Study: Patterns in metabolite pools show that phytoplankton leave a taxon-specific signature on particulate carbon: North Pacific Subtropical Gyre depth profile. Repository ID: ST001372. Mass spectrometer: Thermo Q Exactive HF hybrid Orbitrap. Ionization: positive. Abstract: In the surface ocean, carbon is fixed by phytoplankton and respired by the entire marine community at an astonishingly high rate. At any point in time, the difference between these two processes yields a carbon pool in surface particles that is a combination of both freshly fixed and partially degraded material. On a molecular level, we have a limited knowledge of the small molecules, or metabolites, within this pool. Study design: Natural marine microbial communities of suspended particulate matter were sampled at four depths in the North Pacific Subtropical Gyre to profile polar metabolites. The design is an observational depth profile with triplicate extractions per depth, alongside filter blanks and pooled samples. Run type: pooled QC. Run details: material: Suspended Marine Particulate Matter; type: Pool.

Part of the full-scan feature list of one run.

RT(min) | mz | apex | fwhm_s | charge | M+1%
10.38 | 293.175 | 5.1e4 | 4 | - | -
10.39 | 199.988 | 5.7e5 | 6 | - | -
10.39 | 209.077 | 6.2e4 | 6 | - | -
10.40 | 672.454 | 5.4e4 | 4 | 1 | 33
10.40 | 271.227 | 1.3e5 | 5 | 1 | 17
10.43 | 188.564 | 8.2e4 | 5 | - | -
10.45 | 199.988 | 5.6e5 | 2 | - | -
10.46 | 219.174 | 2.1e5 | 4 | 1 | 15
10.46 | 209.077 | 6.8e4 | 3 | - | -
10.46 | 249.185 | 3.4e5 | 3 | 1 | 16
10.47 | 178.991 | 8.6e4 | 633 | - | -
10.48 | 188.564 | 1.1e5 | 5 | - | -
10.49 | 95.050 | 1.2e5 | 5 | - | -
10.49 | 380.301 | 4.4e4 | 8 | - | -
10.50 | 199.988 | 5.5e5 | 3 | - | -
10.50 | 321.243 | 3.4e5 | 3 | 1 | 19
10.50 | 94.546 | 1.2e5 | 32 | - | -
10.52 | 209.077 | 6.7e4 | 21 | - | -
10.52 | 199.988 | 5.3e5 | 3 | - | -
10.52 | 111.024 | 4.3e4 | 49 | - | -
10.54 | 317.211 | 8.6e4 | 3 | 1 | 19
10.54 | 336.275 | 5.7e4 | 7 | - | -
10.54 | 341.230 | 4.3e4 | 8 | - | -
10.55 | 188.563 | 9.6e4 | 1 | - | -
10.56 | 327.078 | 2.8e5 | 3 | 1 | 18
10.56 | 372.136 | 4.7e4 | 3 | - | -
10.58 | 188.564 | 9.2e4 | 11 | - | -
10.58 | 424.364 | 4.7e4 | 3 | - | -
10.58 | 199.988 | 5.4e5 | 4 | - | -
10.58 | 336.311 | 3.6e4 | 3 | - | -
10.59 | 380.337 | 4.6e4 | 3 | - | -
10.61 | 157.105 | 3.5e4 | 220 | - | -
10.61 | 95.050 | 1.4e5 | 5 | - | -
10.62 | 321.243 | 2.4e5 | 3 | 1 | 25
10.62 | 141.047 | 5.7e4 | 2 | - | -
10.63 | 388.244 | 4.7e4 | 3 | - | -
10.64 | 237.020 | 4.4e4 | 356 | - | -
10.66 | 127.039 | 1.1e5 | 1 | - | -
10.67 | 349.162 | 6.5e5 | 7 | 1 | 20
10.67 | 163.075 | 4.0e5 | 7 | 1 | 11
10.67 | 343.154 | 3.1e5 | 5 | 1 | 20
10.67 | 365.136 | 3.0e5 | 7 | 1 | 24
10.67 | 360.181 | 1.7e5 | 6 | 1 | 20
10.67 | 388.212 | 1.5e5 | 7 | 1 | 25
10.67 | 279.159 | 4.9e5 | 5 | 1 | 15
10.67 | 105.034 | 6.0e4 | 7 | - | -
10.68 | 348.161 | 4.8e4 | 7 | - | -
10.68 | 326.194 | 3.5e4 | 6 | - | -
10.68 | 90.009 | 3.4e4 | 4 | - | -
10.70 | 156.991 | 1.1e5 | 4 | - | -
10.71 | 730.495 | 5.9e4 | 4 | - | -
10.75 | 336.311 | 8.4e4 | 3 | 1 | 19
10.75 | 341.266 | 6.5e4 | 3 | 1 | 19
10.75 | 319.285 | 6.4e4 | 2 | - | -
10.76 | 475.298 | 4.2e4 | 3 | 1 | 32
10.76 | 143.562 | 3.8e4 | 9 | - | -
10.77 | 275.258 | 5.9e4 | 3 | - | -
10.80 | 156.991 | 1.2e5 | 3 | - | -
10.82 | 95.050 | 9.0e4 | 4 | - | -
10.82 | 188.564 | 8.7e4 | 5 | - | -
10.84 | 216.096 | 6.3e4 | 56 | - | -
10.84 | 209.077 | 7.3e4 | 23 | - | -
10.85 | 199.988 | 5.0e5 | 12 | - | -
10.85 | 156.991 | 1.2e5 | 9 | - | -
10.85 | 274.090 | 3.8e4 | 8 | - | -
10.86 | 196.550 | 5.3e4 | 10 | - | -
10.87 | 136.062 | 4.8e5 | 1 | - | -
10.87 | 127.039 | 1.7e5 | 1 | - | -
10.87 | 141.047 | 1.6e5 | 2 | - | -
10.87 | 95.050 | 1.5e5 | 5 | - | -
10.87 | 110.060 | 4.8e4 | 1 | - | -
10.87 | 389.112 | 4.7e4 | 3 | - | -
10.87 | 126.055 | 3.8e4 | 2 | - | -
10.87 | 179.064 | 3.4e4 | 22 | - | -
10.90 | 194.118 | 4.8e5 | 802 | - | -
10.90 | 228.232 | 9.5e4 | 12 | - | -
10.91 | 256.264 | 5.0e4 | 3 | - | -
10.93 | 526.432 | 4.4e4 | 4 | - | -
10.93 | 482.406 | 1.1e5 | 4 | 1 | 25
10.93 | 393.291 | 3.8e4 | 397 | - | -
10.94 | 360.178 | 3.7e4 | 3 | - | -
10.95 | 149.023 | 6.5e5 | 4 | 1 | 8
10.95 | 91.055 | 3.0e5 | 3 | 1 | 7
10.95 | 319.152 | 2.0e5 | 3 | 1 | 19
10.95 | 190.050 | 2.0e5 | 3 | 1 | 11
10.95 | 335.126 | 1.6e5 | 3 | 1 | 20
10.95 | 95.050 | 1.5e5 | 3 | - | -
10.95 | 219.174 | 6.5e4 | 5 | - | -
10.95 | 205.086 | 6.2e4 | 4 | - | -
10.95 | 343.097 | 3.6e4 | 3 | - | -
10.96 | 358.201 | 2.8e5 | 3 | 1 | 22
10.96 | 443.335 | 8.3e4 | 4 | 1 | 31
10.96 | 198.017 | 4.5e4 | 70 | - | -
10.96 | 283.263 | 3.5e4 | 6 | - | -
10.96 | 438.379 | 2.4e5 | 4 | 1 | 23
10.96 | 421.353 | 4.8e4 | 3 | 1 | 26
10.97 | 224.989 | 4.1e4 | 619 | - | -
10.97 | 297.243 | 4.1e4 | 6 | - | -
10.98 | 377.326 | 1.1e5 | 4 | 1 | 21
10.99 | 394.353 | 3.2e5 | 3 | 1 | 25
10.99 | 156.991 | 1.1e5 | 2 | - | -
10.99 | 94.546 | 1.1e5 | 26 | - | -
10.99 | 399.308 | 8.6e4 | 4 | 1 | 29
10.99 | 422.384 | 5.2e4 | 3 | 1 | 26
10.99 | 355.282 | 1.2e5 | 4 | - | -
10.99 | 788.537 | 5.8e4 | 4 | 1 | 41
11.00 | 95.050 | 1.0e5 | 1 | - | -
11.00 | 339.308 | 4.5e4 | 4 | - | -
11.00 | 378.358 | 3.5e4 | 3 | - | -
11.00 | 350.327 | 1.4e5 | 4 | 1 | 24
11.02 | 519.220 | 4.6e4 | 6 | 1 | 35
11.03 | 199.988 | 4.4e5 | 1 | - | -
11.03 | 95.050 | 8.5e4 | 3 | - | -
11.05 | 111.021 | 3.2e5 | 232 | - | -
11.06 | 199.988 | 4.7e5 | 16 | - | -
11.06 | 188.564 | 8.9e4 | 8 | - | -
11.14 | 111.024 | 3.5e4 | 120 | - | -
11.15 | 143.061 | 2.2e5 | 232 | - | -
11.15 | 95.050 | 9.7e4 | 6 | - | -
11.16 | 156.991 | 1.2e5 | 28 | - | -
11.17 | 131.035 | 1.5e5 | 316 | - | -
11.18 | 95.050 | 1.0e5 | 1 | - | -
11.20 | 216.095 | 4.5e4 | 16 | - | -
11.21 | 95.050 | 7.3e4 | 2 | - | -
11.25 | 299.258 | 8.1e4 | 7 | 1 | 19
11.25 | 846.579 | 4.2e4 | 4 | 1 | 55
11.26 | 95.050 | 9.1e4 | 12 | - | -
11.26 | 213.018 | 3.7e4 | 2 | - | -
11.26 | 540.448 | 3.5e4 | 4 | 1 | 36
11.29 | 94.546 | 1.0e5 | 13 | - | -
11.30 | 141.047 | 7.8e4 | 1 | - | -
11.31 | 496.421 | 1.1e5 | 4 | - | -
11.33 | 452.395 | 2.4e5 | 4 | 1 | 24
11.33 | 216.096 | 5.0e4 | 18 | - | -
11.33 | 435.368 | 4.9e4 | 3 | 1 | 22
11.33 | 457.350 | 1.1e5 | 4 | 1 | 22
11.36 | 408.369 | 2.7e5 | 4 | 1 | 23
11.36 | 391.342 | 9.1e4 | 4 | 1 | 23
11.36 | 413.324 | 8.1e4 | 4 | 1 | 26
11.36 | 436.400 | 3.7e4 | 4 | - | -
11.37 | 364.342 | 6.5e4 | 4 | 1 | 22
11.37 | 369.298 | 5.6e4 | 4 | 1 | 24
11.41 | 94.547 | 1.0e5 | 14 | - | -
11.41 | 403.233 | 3.8e4 | 3 | - | -
11.45 | 95.050 | 7.3e4 | 8 | - | -
11.46 | 598.453 | 3.7e4 | 10 | 1 | 39
11.50 | 554.427 | 4.6e4 | 10 | 1 | 34
11.50 | 156.991 | 1.0e5 | 4 | - | -
11.52 | 199.988 | 4.3e5 | 21 | - | -
11.52 | 216.095 | 4.7e4 | 23 | - | -
11.55 | 510.401 | 5.4e4 | 10 | 1 | 26
11.57 | 95.050 | 7.2e4 | 1 | - | -
11.57 | 174.128 | 4.8e4 | 592 | - | -
11.58 | 156.991 | 1.1e5 | 19 | - | -
11.59 | 209.077 | 5.4e4 | 14 | - | -
11.59 | 214.983 | 4.1e4 | 142 | - | -
11.60 | 188.564 | 6.9e4 | 40 | - | -
11.61 | 95.050 | 9.0e4 | 9 | - | -
11.61 | 466.374 | 5.0e4 | 11 | - | -
11.65 | 214.986 | 4.1e4 | 278 | - | -
11.68 | 90.009 | 3.4e4 | 8 | - | -
11.69 | 422.348 | 4.8e4 | 10 | - | -
11.70 | 256.264 | 1.6e5 | 3 | 1 | 14
11.71 | 317.314 | 8.0e4 | 3 | 1 | 16
11.71 | 284.295 | 6.7e4 | 3 | 1 | 19
11.74 | 95.050 | 7.9e4 | 15 | - | -
11.74 | 378.322 | 4.6e4 | 10 | 1 | 21
11.75 | 130.522 | 1.2e5 | 357 | - | -
11.77 | 504.311 | 4.5e4 | 6 | 1 | 25
11.77 | 180.022 | 4.5e4 | 357 | - | -
11.78 | 123.046 | 1.3e5 | 53 | - | -
11.79 | 284.331 | 6.7e4 | 4 | 1 | 19
11.79 | 476.280 | 1.1e5 | 6 | - | -
11.79 | 441.242 | 9.9e4 | 6 | 1 | 18
11.79 | 459.253 | 3.7e4 | 6 | - | -
11.79 | 481.235 | 3.5e4 | 7 | - | -
11.80 | 129.536 | 8.0e4 | 299 | - | -
11.81 | 480.158 | 4.2e4 | 3 | 1 | 34
11.81 | 463.131 | 3.4e4 | 3 | - | -
11.85 | 199.988 | 3.8e5 | 3 | - | -
11.88 | 216.095 | 4.0e4 | 18 | - | -
11.90 | 519.370 | 5.6e4 | 5 | 2 | 61
11.91 | 409.314 | 3.9e5 | 3 | 1 | 25
11.91 | 425.288 | 3.3e5 | 3 | 1 | 21
11.91 | 420.332 | 1.8e5 | 3 | 1 | 25
11.91 | 403.306 | 9.0e4 | 3 | 1 | 28
11.91 | 171.138 | 8.2e4 | 3 | - | -
11.91 | 408.313 | 3.4e4 | 3 | - | -
11.92 | 448.364 | 3.8e4 | 3 | 1 | 24
11.92 | 199.988 | 3.9e5 | 9 | - | -
11.92 | 130.035 | 1.3e5 | 365 | - | -
11.93 | 156.991 | 1.1e5 | 5 | - | -
11.96 | 270.316 | 6.1e4 | 4 | - | -
11.98 | 115.059 | 3.8e4 | 14 | - | -
11.98 | 90.009 | 3.7e4 | 13 | - | -
12.00 | 95.050 | 6.7e4 | 4 | - | -
12.02 | 140.011 | 8.4e4 | 487 | - | -
12.02 | 188.564 | 5.5e4 | 21 | - | -
12.02 | 216.096 | 5.0e4 | 16 | - | -
12.03 | 209.077 | 4.5e4 | 58 | - | -
12.05 | 156.991 | 1.0e5 | 8 | - | -
12.07 | 95.050 | 6.7e4 | 9 | - | -
12.08 | 548.391 | 7.8e4 | 6 | 2 | 64
12.12 | 115.059 | 4.0e4 | 8 | - | -
12.12 | 115.060 | 3.5e4 | 5 | - | -
12.12 | 94.546 | 1.2e5 | 262 | - | -
12.13 | 156.991 | 9.9e4 | 2 | - | -
12.13 | 593.367 | 8.9e4 | 6 | 1 | 37
12.13 | 604.385 | 7.4e4 | 5 | 1 | 37
12.13 | 609.340 | 5.4e4 | 4 | 1 | 38
12.17 | 356.316 | 3.8e4 | 3 | - | -
12.19 | 156.991 | 9.0e4 | 2 | - | -
12.19 | 430.389 | 3.9e4 | 4 | 1 | 25
12.20 | 199.988 | 3.7e5 | 105 | - | -
12.23 | 156.991 | 9.0e4 | 2 | - | -
12.25 | 577.411 | 1.0e5 | 5 | 2 | 68
12.25 | 115.060 | 3.3e4 | 8 | - | -
12.27 | 312.677 | 7.2e4 | 308 | - | -
12.28 | 271.275 | 3.4e5 | 3 | 1 | 15
12.30 | 198.017 | 3.8e4 | 30 | - | -
12.33 | 223.988 | 3.2e5 | 739 | - | -
12.33 | 215.980 | 2.0e5 | 455 | - | -
12.33 | 216.096 | 5.1e4 | 21 | - | -
12.35 | 188.564 | 5.0e4 | 13 | - | -
12.37 | 95.050 | 6.6e4 | 34 | - | -
12.37 | 211.988 | 4.3e4 | 295 | - | -
12.38 | 284.295 | 7.1e4 | 4 | 1 | 25
12.39 | 212.986 | 7.8e4 | 358 | - | -
12.40 | 606.432 | 1.2e5 | 4 | 2 | 66
12.41 | 597.919 | 3.6e4 | 4 | 2 | 60
12.42 | 156.991 | 8.9e4 | 14 | - | -
12.54 | 216.095 | 4.1e4 | 12 | - | -
12.55 | 635.955 | 7.8e4 | 5 | - | -
12.55 | 626.940 | 3.5e4 | 4 | - | -
12.55 | 554.177 | 5.9e4 | 3 | 1 | 42
12.57 | 635.453 | 1.1e5 | 5 | 1 | 24
12.57 | 115.060 | 3.9e4 | 9 | - | -
12.60 | 123.046 | 1.0e5 | 4 | - | -
12.61 | 216.096 | 5.6e4 | 10 | - | -
12.69 | 664.474 | 1.2e5 | 5 | 2 | 71
12.69 | 156.991 | 8.1e4 | 8 | - | -
12.72 | 156.991 | 7.9e4 | 3 | - | -
12.74 | 384.347 | 1.9e5 | 3 | 1 | 25
12.74 | 338.342 | 1.2e5 | 3 | 1 | 21
12.74 | 123.046 | 1.0e5 | 58 | - | -
12.74 | 115.059 | 3.8e4 | 8 | - | -
12.77 | 198.017 | 3.8e4 | 112 | - | -
12.78 | 95.050 | 5.9e4 | 85 | - | -
12.78 | 216.095 | 4.7e4 | 15 | - | -
12.78 | 115.060 | 3.7e4 | 13 | - | -
12.80 | 90.009 | 3.4e4 | 12 | - | -
12.82 | 94.547 | 8.4e4 | 248 | - | -
12.82 | 693.495 | 1.1e5 | 5 | 2 | 74
12.82 | 684.982 | 3.4e4 | 3 | 2 | 82
12.85 | 156.991 | 7.5e4 | 4 | - | -
12.87 | 108.023 | 4.3e4 | 244 | - | -
12.88 | 214.983 | 3.7e4 | 138 | - | -
12.92 | 156.991 | 7.2e4 | 4 | - | -
12.93 | 205.017 | 2.2e5 | 310 | - | -
12.94 | 722.516 | 1.1e5 | 5 | 2 | 84
12.96 | 371.316 | 7.5e4 | 3 | 1 | 22
12.99 | 156.991 | 7.1e4 | 2 | - | -
13.01 | 156.991 | 7.1e4 | 3 | - | -
13.05 | 216.096 | 5.0e4 | 12 | - | -
13.06 | 752.540 | 4.7e4 | 4 | - | -
13.06 | 754.015 | 3.5e4 | 4 | 2 | 69
13.07 | 751.537 | 1.1e5 | 4 | 2 | 82
13.08 | 156.991 | 7.4e4 | 3 | - | -
13.10 | 216.096 | 4.9e4 | 7 | - | -
13.17 | 628.195 | 7.0e4 | 3 | 1 | 49
13.18 | 780.558 | 9.9e4 | 5 | 2 | 100
13.19 | 156.991 | 7.2e4 | 10 | - | -
13.29 | 156.991 | 6.5e4 | 2 | - | -
13.30 | 809.579 | 9.5e4 | 4 | 2 | 91
13.31 | 810.582 | 4.1e4 | 5 | - | -
13.34 | 156.991 | 6.8e4 | 5 | - | -
13.38 | 216.096 | 4.8e4 | 15 | - | -
13.38 | 115.059 | 4.2e4 | 10 | - | -
13.39 | 838.600 | 7.6e4 | 4 | 2 | 80
13.39 | 132.035 | 5.0e4 | 118 | - | -
13.42 | 156.991 | 6.1e4 | 6 | - | -
13.44 | 115.060 | 3.8e4 | 10 | - | -
13.47 | 216.096 | 4.8e4 | 9 | - | -
13.49 | 867.621 | 5.2e4 | 5 | 2 | 103
13.53 | 419.316 | 4.5e4 | 9 | - | -
13.58 | 115.059 | 4.2e4 | 11 | - | -
13.60 | 115.060 | 4.0e4 | 3 | - | -
13.61 | 435.411 | 1.1e5 | 3 | 1 | 30
13.61 | 216.096 | 4.6e4 | 2 | - | -
13.62 | 156.991 | 6.1e4 | 15 | - | -
13.62 | 115.060 | 3.6e4 | 14 | - | -
13.63 | 216.095 | 4.4e4 | 4 | - | -
13.66 | 623.120 | 3.5e4 | 4 | 3 | 110
13.71 | 702.214 | 5.2e4 | 3 | 1 | 70
13.72 | 115.060 | 4.6e4 | 7 | - | -
13.75 | 642.467 | 3.8e4 | 4 | 3 | 121
13.77 | 115.558 | 5.8e4 | 344 | - | -
13.79 | 156.991 | 6.1e4 | 12 | - | -
13.82 | 477.293 | 5.3e4 | 2 | 1 | 28
13.82 | 216.096 | 4.5e4 | 8 | - | -
13.82 | 662.149 | 3.8e4 | 4 | - | -
13.83 | 115.059 | 4.1e4 | 9 | - | -
13.85 | 661.815 | 3.9e4 | 4 | - | -
13.89 | 115.060 | 4.7e4 | 12 | - | -
13.91 | 531.409 | 9.8e4 | 3 | 1 | 36
13.91 | 123.046 | 5.4e4 | 10 | - | -
13.93 | 216.095 | 4.0e4 | 17 | - | -
14.03 | 216.096 | 4.8e4 | 18 | - | -
14.04 | 115.060 | 4.4e4 | 13 | - | -
14.05 | 156.991 | 5.7e4 | 63 | - | -
14.06 | 509.505 | 3.9e4 | 3 | 1 | 28
14.07 | 123.046 | 5.0e4 | 8 | - | -
14.12 | 368.425 | 1.4e5 | 5 | 1 | 31
14.12 | 92.037 | 8.6e4 | 357 | - | -
14.12 | 115.060 | 4.6e4 | 7 | - | -
14.14 | 123.046 | 4.3e4 | 5 | - | -
14.17 | 776.233 | 4.4e4 | 2 | 1 | 69
14.19 | 436.414 | 6.4e4 | 3 | 1 | 36
14.20 | 435.411 | 4.1e5 | 3 | 1 | 16
14.20 | 453.421 | 9.5e4 | 3 | 1 | 30
14.20 | 434.405 | 3.5e4 | 3 | - | -
14.20 | 123.046 | 4.7e4 | 5 | - | -
14.22 | 115.060 | 4.1e4 | 9 | - | -
14.22 | 95.061 | 7.3e4 | 456 | - | -
14.23 | 95.050 | 3.5e4 | 9 | - | -
14.29 | 115.060 | 4.3e4 | 9 | - | -
14.31 | 536.166 | 1.0e5 | 3 | 1 | 33
14.35 | 115.060 | 4.6e4 | 8 | - | -
14.39 | 216.096 | 4.5e4 | 13 | - | -
14.44 | 582.594 | 6.3e4 | 5 | - | -
14.44 | 123.046 | 4.0e4 | 13 | - | -
14.44 | 537.536 | 6.4e5 | 5 | 1 | 36
14.44 | 543.544 | 1.3e5 | 5 | 1 | 32
14.45 | 216.096 | 4.2e4 | 6 | - | -
14.46 | 559.518 | 8.7e4 | 5 | 1 | 41
14.50 | 123.046 | 3.5e4 | 5 | - | -
14.52 | 216.096 | 4.0e4 | 5 | - | -
14.57 | 850.252 | 3.5e4 | 3 | 1 | 72
14.58 | 216.095 | 3.8e4 | 8 | - | -
14.61 | 115.059 | 4.4e4 | 3 | - | -
14.67 | 515.414 | 3.8e4 | 3 | 1 | 31
14.68 | 115.060 | 3.7e4 | 6 | - | -
14.70 | 216.096 | 4.8e4 | 8 | - | -
14.74 | 111.021 | 1.7e5 | 27 | - | -
14.75 | 115.060 | 4.3e4 | 9 | - | -
14.77 | 216.096 | 4.4e4 | 4 | - | -
14.78 | 610.185 | 6.5e4 | 3 | 1 | 45
14.81 | 565.567 | 6.6e5 | 5 | 1 | 36
14.81 | 571.576 | 1.2e5 | 5 | 1 | 39
14.81 | 587.549 | 8.8e4 | 7 | 1 | 47
14.82 | 610.625 | 6.2e4 | 5 | 1 | 42
14.86 | 115.059 | 3.9e4 | 6 | - | -
14.91 | 115.060 | 3.8e4 | 7 | - | -
14.92 | 680.481 | 1.3e5 | 3 | 1 | 41
14.92 | 115.060 | 3.9e4 | 6 | - | -
14.93 | 663.454 | 2.9e5 | 3 | 1 | 49
14.93 | 708.512 | 1.2e5 | 3 | 1 | 51
15.02 | 115.060 | 4.2e4 | 10 | - | -
15.08 | 115.060 | 3.7e4 | 11 | - | -
15.10 | 169.141 | 1.2e5 | 413 | - | -
15.10 | 216.096 | 5.1e4 | 18 | - | -
15.12 | 105.045 | 3.7e4 | 347 | - | -
15.14 | 593.599 | 1.4e5 | 8 | - | -
15.16 | 216.096 | 5.5e4 | 13 | - | -
15.16 | 594.602 | 5.6e4 | 7 | 1 | 20
15.23 | 178.123 | 3.8e4 | 536 | - | -
15.24 | 182.033 | 5.6e4 | 335 | - | -
15.25 | 115.060 | 4.0e4 | 13 | - | -
15.26 | 111.021 | 1.5e5 | 15 | - | -
15.41 | 115.060 | 4.1e4 | 16 | - | -
15.47 | 115.059 | 3.9e4 | 7 | - | -
15.51 | 118.068 | 6.3e4 | 79 | - | -
15.52 | 115.060 | 4.0e4 | 10 | - | -
15.56 | 216.096 | 4.8e4 | 20 | - | -
15.57 | 111.021 | 1.1e5 | 8 | - | -
15.60 | 115.060 | 3.6e4 | 10 | - | -
15.65 | 216.095 | 4.5e4 | 10 | - | -
15.66 | 111.021 | 1.0e5 | 15 | - | -
15.71 | 115.059 | 3.5e4 | 13 | - | -
15.82 | 115.060 | 4.0e4 | 10 | - | -
15.87 | 216.096 | 3.8e4 | 7 | - | -
15.90 | 115.060 | 4.0e4 | 7 | - | -
15.96 | 115.059 | 3.5e4 | 9 | - | -
16.01 | 216.096 | 4.0e4 | 19 | - | -
16.02 | 131.035 | 4.0e4 | 6 | - | -
16.03 | 115.060 | 3.7e4 | 14 | - | -
16.04 | 111.021 | 8.5e4 | 23 | - | -
16.11 | 131.035 | 3.8e4 | 13 | - | -
16.21 | 115.059 | 3.7e4 | 11 | - | -
16.28 | 131.035 | 3.7e4 | 11 | - | -
16.37 | 115.060 | 3.5e4 | 7 | - | -
16.42 | 216.095 | 3.4e4 | 27 | - | -
16.45 | 216.096 | 4.5e4 | 23 | - | -
16.47 | 354.932 | 3.8e4 | 530 | - | -
16.59 | 131.035 | 3.4e4 | 5 | - | -
16.70 | 115.059 | 3.9e4 | 18 | - | -
16.84 | 115.060 | 3.5e4 | 31 | - | -
16.87 | 131.035 | 3.5e4 | 5 | - | -
16.87 | 102.128 | 6.5e4 | 210 | - | -
16.89 | 179.064 | 3.9e4 | 10 | - | -
